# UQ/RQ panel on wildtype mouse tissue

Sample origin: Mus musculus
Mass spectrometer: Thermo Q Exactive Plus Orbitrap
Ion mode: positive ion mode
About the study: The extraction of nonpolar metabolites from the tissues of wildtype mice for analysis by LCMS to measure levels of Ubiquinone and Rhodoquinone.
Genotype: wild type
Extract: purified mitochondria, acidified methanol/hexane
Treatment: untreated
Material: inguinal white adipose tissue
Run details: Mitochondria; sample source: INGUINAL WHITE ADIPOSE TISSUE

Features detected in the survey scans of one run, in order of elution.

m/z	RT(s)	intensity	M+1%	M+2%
629.5	485	1.5e4	-	-
615.6	485	7.1e4	-	-
696.7	485	5.1e4	-	-
610.6	485	4.3e4	44	-
906.9	485	2.5e4	-	-
656.5	485	1.5e4	61	-
613.6	486	2.9e4	-	-
640.6	486	3.0e4	-	-
669.6	486	2.6e4	-	-
688.5	486	2.9e4	-	-
604.5	486	3.5e4	-	-
660.5	486	2.5e4	-	-
702.4	486	2.4e4	-	-
658.5	486	2.3e4	-	-
864.8	486	1.4e4	-	-
644.5	486	4.1e4	-	-
672.5	486	3.4e4	-	-
876.8	486	1.8e4	-	-
610.6	487	4.6e4	41	-
716.6	487	2.6e4	-	-
952.8	487	1.8e4	-	-
823.8	487	1.7e4	-	-
930.9	487	2.8e4	65	-
688.5	487	2.6e4	-	-
766.6	487	2.4e4	-	-
744.6	487	1.6e4	-	-
788.9	487	1.5e4	-	-
628.5	487	3.9e4	-	-
638.6	487	3.5e4	-	-
818.8	487	2.1e4	-	-
932.9	487	2.0e4	-	-
601.5	487	1.8e4	-	-
876.8	487	1.5e4	-	-
686.4	487	3.9e4	-	-
766.5	487	3.3e4	-	-
874.8	487	2.0e4	-	-
938.7	487	1.9e4	-	-
738.5	487	1.4e4	-	-
640.6	488	3.0e4	-	-
823.8	488	2.1e4	58	-
744.6	488	1.4e4	54	-
644.5	488	3.7e4	-	-
628.5	488	3.7e4	-	-
930.9	488	3.4e4	-	-
766.5	488	3.1e4	-	-
669.6	488	2.6e4	-	-
878.8	488	1.8e4	-	-
616.6	488	3.4e4	-	-
638.6	488	3.4e4	46	-
702.5	488	2.7e4	-	-
611.6	488	1.9e4	-	-
876.8	489	1.5e4	-	-
952.8	489	2.8e4	-	-
630.6	489	2.1e4	-	-
775.6	489	1.8e4	-	-
656.5	489	1.4e4	-	-
613.6	489	2.7e4	-	-
702.5	489	2.5e4	-	-
716.6	489	2.2e4	-	-
610.6	489	4.5e4	-	-
631.6	489	3.0e4	-	-
938.7	489	2.0e4	-	-
639.6	489	1.7e4	-	-
629.5	489	1.5e4	-	-
929.2	489	1.5e4	-	-
644.5	489	3.9e4	52	-
952.8	489	3.4e4	-	-
766.5	489	3.2e4	-	-
658.5	489	2.6e4	-	-
911.3	489	2.2e4	-	-
858.7	489	1.8e4	-	-
704.5	489	1.8e4	-	-
857.7	489	1.4e4	-	-
697.6	490	2.2e4	-	-
611.6	490	2.0e4	-	-
719.5	490	1.5e4	-	-
638.6	490	3.8e4	-	-
909.3	490	8.7e4	-	-
632.6	490	1.7e4	-	-
819.6	490	1.6e4	-	-
855.6	490	1.6e4	-	-
915.7	490	2.7e4	-	-
706.5	490	1.8e4	-	-
948.3	490	1.7e4	-	-
927.2	490	1.5e4	-	-
904.8	490	3.5e4	-	-
640.6	490	3.0e4	-	-
629.5	490	1.5e4	-	-
910.3	490	4.9e4	-	-
631.6	490	3.7e4	-	-
936.8	490	3.0e4	-	-
702.5	490	2.4e4	-	-
853.7	490	1.6e4	-	-
902.8	490	1.4e4	-	-
813.6	490	1.4e4	-	-
612.6	491	6.3e4	-	-
672.5	491	3.8e4	-	-
766.5	491	3.4e4	-	-
943.7	491	2.2e4	77	-
610.2	491	1.8e4	-	-
667.6	491	1.6e4	-	-
928.2	491	1.5e4	-	-
906.9	491	3.2e4	-	-
700.6	491	1.4e4	-	-
952.8	491	4.1e4	-	-
644.5	491	3.7e4	-	-
617.5	491	1.8e4	29	-
705.5	491	1.8e4	-	-
843.7	491	1.6e4	-	-
949.3	491	1.4e4	-	-
628.5	491	4.0e4	-	-
766.5	491	3.4e4	-	-
669.6	491	2.6e4	-	-
716.6	491	2.5e4	-	-
704.5	491	1.9e4	-	-
738.5	491	1.4e4	-	-
688.5	491	2.7e4	-	-
950.3	491	1.5e4	54	-
644.5	491	3.9e4	-	-
601.5	491	1.8e4	-	-
700.6	491	1.5e4	-	-
931.9	492	3.3e4	-	-
935.8	492	5.8e4	70	-
952.8	492	4.3e4	-	-
669.6	492	2.5e4	-	-
878.8	492	1.7e4	-	-
681.5	492	6.5e4	-	-
638.6	492	3.3e4	-	-
640.6	492	3.1e4	-	-
688.5	492	2.8e4	-	-
716.6	492	2.4e4	-	-
697.7	492	2.1e4	-	-
610.2	492	1.7e4	-	-
957.3	492	1.4e4	-	-
738.5	492	1.4e4	-	-
935.8	493	5.1e4	-	-
659.5	493	1.7e4	-	-
656.5	493	1.5e4	67	-
905.8	493	3.3e4	-	-
909.8	493	6.2e4	64	-
938.7	493	1.9e4	-	-
876.8	493	1.4e4	-	-
612.6	493	6.7e4	42	-
951.8	493	5.8e4	65	-
668.6	493	5.8e4	-	-
930.9	493	5.5e4	-	-
688.5	493	3.1e4	-	-
702.5	493	2.7e4	-	-
915.7	493	2.6e4	-	-
874.8	493	2.0e4	-	-
857.7	493	1.8e4	-	-
700.5	493	1.8e4	-	-
853.7	493	1.5e4	-	-
744.6	493	1.5e4	-	-
814.6	493	1.5e4	-	-
813.6	493	1.4e4	-	-
935.8	493	5.0e4	-	-
906.9	493	3.3e4	-	-
672.5	493	3.1e4	-	-
766.5	493	3.1e4	-	-
615.6	493	6.3e4	-	-
638.6	493	3.0e4	-	-
628.5	494	4.0e4	-	-
938.7	494	1.8e4	-	-
909.8	494	7.7e4	-	-
930.9	494	4.8e4	-	-
644.5	494	4.2e4	-	-
611.6	494	1.7e4	-	-
843.7	494	1.5e4	-	-
823.8	494	1.4e4	-	-
761.6	494	1.4e4	-	-
610.2	494	1.9e4	-	-
668.6	494	5.2e4	52	11
876.8	494	1.4e4	-	-
629.5	494	1.3e4	-	-
612.6	494	5.0e4	-	-
952.8	494	3.7e4	-	-
611.6	495	1.7e4	-	-
935.8	495	5.3e4	-	-
688.5	495	2.8e4	-	-
631.6	495	2.8e4	-	-
669.6	495	2.3e4	-	-
904.8	495	7.9e4	-	-
628.5	495	4.1e4	-	-
640.6	495	2.6e4	-	-
874.8	495	1.6e4	-	-
639.6	495	1.5e4	-	-
744.6	495	1.5e4	-	-
600.5	495	2.5e4	-	-
776.6	495	1.6e4	-	-
932.9	495	3.0e4	-	-
688.5	495	2.9e4	-	-
669.6	495	2.0e4	-	-
858.7	495	1.4e4	-	-
610.2	496	1.7e4	-	-
629.5	496	1.6e4	-	-
700.6	496	1.4e4	-	-
915.7	496	1.9e4	-	-
744.6	496	1.6e4	-	-
904.8	496	9.3e4	-	-
603.5	496	8.9e4	-	-
612.6	496	5.6e4	-	-
644.5	496	3.6e4	-	-
611.6	496	1.7e4	-	-
906.8	496	3.9e4	-	-
936.8	496	3.5e4	-	-
669.6	496	2.5e4	-	-
629.5	496	1.8e4	-	-
717.6	496	1.4e4	-	-
935.8	497	3.5e4	-	-
952.8	497	2.6e4	-	-
603.5	497	9.7e4	-	-
644.5	497	3.9e4	-	-
610.6	497	3.5e4	50	-
672.5	497	3.2e4	-	-
967.7	497	3.2e4	-	-
669.6	497	2.5e4	-	-
928.8	497	1.9e4	-	-
697.6	497	1.7e4	-	-
935.8	497	3.1e4	75	-
766.5	497	3.0e4	-	-
616.6	497	2.9e4	-	-
638.6	497	2.8e4	-	-
659.5	497	1.4e4	-	-
667.6	498	1.6e4	-	-
874.8	498	1.6e4	-	-
716.5	498	2.0e4	59	-
700.6	498	1.5e4	-	-
905.8	498	6.7e4	-	-
688.5	498	2.9e4	-	-
640.6	498	2.9e4	-	-
658.5	498	2.7e4	-	-
669.6	498	2.2e4	43	-
656.5	498	1.5e4	-	-
629.5	498	1.4e4	-	-
604.5	498	3.9e4	-	-
930.9	498	2.6e4	-	-
628.5	498	4.0e4	33	-
911.8	498	3.1e4	-	-
936.8	498	2.9e4	-	-
952.8	498	2.6e4	-	-
702.5	498	2.1e4	-	-
610.2	498	1.8e4	-	-
612.6	499	5.4e4	31	-
766.5	499	3.3e4	-	-
603.5	499	9.5e4	40	-
638.6	499	2.9e4	-	-
970.7	499	1.4e4	-	-
615.6	499	6.0e4	-	-
933.9	499	1.7e4	-	-
611.6	499	1.6e4	-	-
669.6	499	2.4e4	-	-
994.8	499	1.9e4	-	-
610.6	500	3.9e4	14	-
704.5	500	1.7e4	-	-
603.5	500	1.0e5	-	-
638.6	500	2.6e4	-	-
688.5	500	2.5e4	-	-
612.6	500	4.8e4	-	-
615.6	500	6.3e4	-	-
930.9	500	2.3e4	-	-
968.7	500	2.0e4	-	-
696.7	501	4.2e4	44	-
638.6	501	2.9e4	-	-
658.5	501	2.5e4	-	-
656.5	501	1.8e4	-	-
610.6	501	3.9e4	-	-
604.5	501	3.7e4	-	-
688.5	501	2.8e4	-	-
631.6	501	2.8e4	-	-
610.2	501	1.5e4	-	-
669.6	501	2.7e4	-	-
629.5	501	1.6e4	-	-
612.6	501	5.0e4	47	-
700.6	501	1.6e4	72	-
738.5	501	1.4e4	-	-
775.6	501	1.4e4	-	-
906.9	501	3.5e4	-	-
601.5	501	1.4e4	-	-
620.4	501	7.5e4	-	-
639.6	501	1.5e4	-	-
760.6	502	2.4e4	-	-
938.7	502	2.0e4	-	-
696.7	502	3.9e4	53	-
969.7	502	2.5e4	-	-
704.5	502	1.8e4	-	-
744.6	502	1.6e4	-	-
776.6	502	1.5e4	-	-
668.6	502	5.4e4	38	12
930.9	502	1.7e4	-	-
906.9	502	4.4e4	-	-
604.5	502	3.3e4	-	-
766.5	502	3.0e4	-	-
700.6	502	1.6e4	-	-
717.5	502	1.4e4	-	-
904.8	502	7.9e4	-	-
738.5	502	1.5e4	-	-
644.5	503	3.6e4	-	-
638.6	503	2.6e4	-	-
612.6	503	6.1e4	38	-
610.6	503	4.3e4	-	-
877.7	503	1.5e4	-	-
865.7	503	2.9e4	-	-
658.5	503	2.6e4	-	-
640.6	503	2.8e4	-	-
915.7	503	2.8e4	-	-
938.7	503	2.1e4	-	-
632.6	503	1.6e4	-	-
944.7	503	1.5e4	-	-
843.7	503	1.4e4	-	-
858.7	503	1.4e4	78	-
775.6	503	1.4e4	-	-
628.5	503	4.4e4	35	-
672.5	503	3.7e4	-	-
600.5	503	2.9e4	-	-
716.6	503	2.6e4	-	-
702.5	503	2.3e4	53	-
697.7	503	2.0e4	-	-
700.6	503	1.5e4	-	-
669.6	503	2.3e4	-	-
883.8	503	4.1e4	-	-
658.5	503	2.2e4	-	-
610.6	504	4.1e4	-	-
613.6	504	2.0e4	-	-
716.5	504	2.0e4	-	-
930.9	504	1.5e4	-	-
610.2	504	1.5e4	-	-
638.6	504	3.1e4	-	-
672.5	504	3.0e4	-	-
644.5	504	4.3e4	-	-
744.6	504	1.5e4	-	-
603.5	504	9.8e4	-	-
612.6	504	5.3e4	-	-
909.8	505	6.2e4	-	-
905.8	505	3.3e4	-	-
906.9	505	3.1e4	-	-
716.6	505	2.2e4	-	-
903.7	505	1.4e4	-	-
696.7	505	4.1e4	-	-
900.8	505	3.7e4	-	-
688.5	505	2.8e4	-	-
613.6	505	2.3e4	-	-
861.6	505	1.6e4	-	-
883.8	505	4.4e4	56	-
658.5	505	2.5e4	-	-
668.6	506	5.2e4	41	-
766.5	506	2.9e4	-	-
612.6	506	5.0e4	-	-
656.5	506	1.6e4	-	-
604.5	506	4.0e4	53	-
638.6	506	3.1e4	-	-
901.8	506	2.1e4	-	-
629.5	506	1.5e4	-	-
700.6	506	1.4e4	-	-
681.5	506	6.3e4	-	-
883.8	506	4.2e4	-	-
874.8	506	1.8e4	-	-
899.8	506	5.6e4	-	-
644.5	506	4.0e4	-	-
610.6	506	3.9e4	-	-
878.8	506	3.6e4	54	-
910.8	506	3.6e4	-	-
943.7	506	2.5e4	-	-
702.5	506	2.1e4	-	-
616.6	507	3.7e4	-	-
610.2	507	1.5e4	-	-
952.8	507	1.4e4	-	-
819.6	507	1.4e4	-	-
766.5	507	3.1e4	-	-
884.8	507	2.3e4	-	-
682.5	507	2.1e4	-	-
603.5	507	1.0e5	-	-
669.6	507	2.4e4	-	-
632.6	507	1.6e4	-	-
857.6	507	1.4e4	-	-
744.6	507	1.4e4	-	-
612.6	507	5.2e4	-	-
610.3	507	3.4e4	-	-
688.5	507	2.9e4	-	-
638.6	507	2.6e4	-	-
716.5	507	2.2e4	-	-
738.5	507	1.6e4	-	-
640.6	507	3.1e4	-	-
681.5	507	6.0e4	-	-
874.8	507	1.7e4	-	-
704.5	507	1.5e4	-	-
697.7	508	1.8e4	-	-
610.6	508	4.3e4	-	-
906.9	508	3.1e4	-	-
884.8	508	2.1e4	-	-
702.5	508	1.9e4	-	-
601.5	508	1.7e4	-	-
638.6	508	2.7e4	-	-
603.5	508	9.3e4	-	-
669.6	509	2.3e4	-	-
744.6	509	1.6e4	-	-
857.6	509	1.4e4	-	-
612.6	509	5.7e4	-	-
644.5	509	4.2e4	-	-
774.6	509	1.9e4	-	-
